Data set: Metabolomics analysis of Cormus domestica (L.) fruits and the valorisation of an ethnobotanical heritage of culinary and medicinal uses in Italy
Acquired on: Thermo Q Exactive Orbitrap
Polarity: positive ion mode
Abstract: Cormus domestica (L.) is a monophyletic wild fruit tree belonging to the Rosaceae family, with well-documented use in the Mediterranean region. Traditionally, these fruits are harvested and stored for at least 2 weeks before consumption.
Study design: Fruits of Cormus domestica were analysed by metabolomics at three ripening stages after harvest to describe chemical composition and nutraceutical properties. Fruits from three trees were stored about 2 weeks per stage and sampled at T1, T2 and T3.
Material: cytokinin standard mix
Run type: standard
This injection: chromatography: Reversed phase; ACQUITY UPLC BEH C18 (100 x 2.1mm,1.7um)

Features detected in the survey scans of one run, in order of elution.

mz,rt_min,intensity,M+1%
88.9524,12.00,3.7e5,-
74.0973,12.00,3.3e5,-
379.2451,12.01,4.1e5,-
510.8334,12.01,3.0e5,-
362.2408,12.01,3.9e5,-
341.7177,12.02,5.0e5,-
116.9718,12.02,3.0e5,-
389.3968,12.02,2.8e5,-
959.6571,12.02,1.4e6,52
325.2030,12.02,1.2e6,39
939.6887,12.02,1.1e6,53
334.2088,12.02,8.1e5,-
141.9584,12.02,6.7e5,-
172.9876,12.02,6.4e5,-
329.7029,12.02,5.9e5,-
647.4004,12.02,5.4e5,63
847.5319,12.02,4.8e5,-
615.3736,12.02,4.3e5,-
160.0454,12.02,3.3e5,-
209.0004,12.02,3.2e5,-
133.0397,12.02,3.1e5,-
631.3510,12.03,1.8e6,46
705.3555,12.03,1.6e6,37
193.0130,12.03,1.3e6,-
655.3178,12.03,1.0e6,50
165.0182,12.03,9.3e5,-
566.3718,12.03,6.0e5,-
349.1831,12.03,5.8e5,-
699.3383,12.03,5.5e5,-
142.3439,12.03,5.5e5,-
659.3138,12.03,4.5e5,-
749.4441,12.03,2.9e5,-
135.9925,12.03,2.6e5,-
620.4882,12.04,2.5e6,43
305.1384,12.04,1.8e6,19
225.0393,12.04,1.5e6,-
337.1642,12.04,1.2e6,34
207.0286,12.04,8.8e5,-
773.3433,12.04,8.7e5,-
663.3781,12.04,7.9e5,-
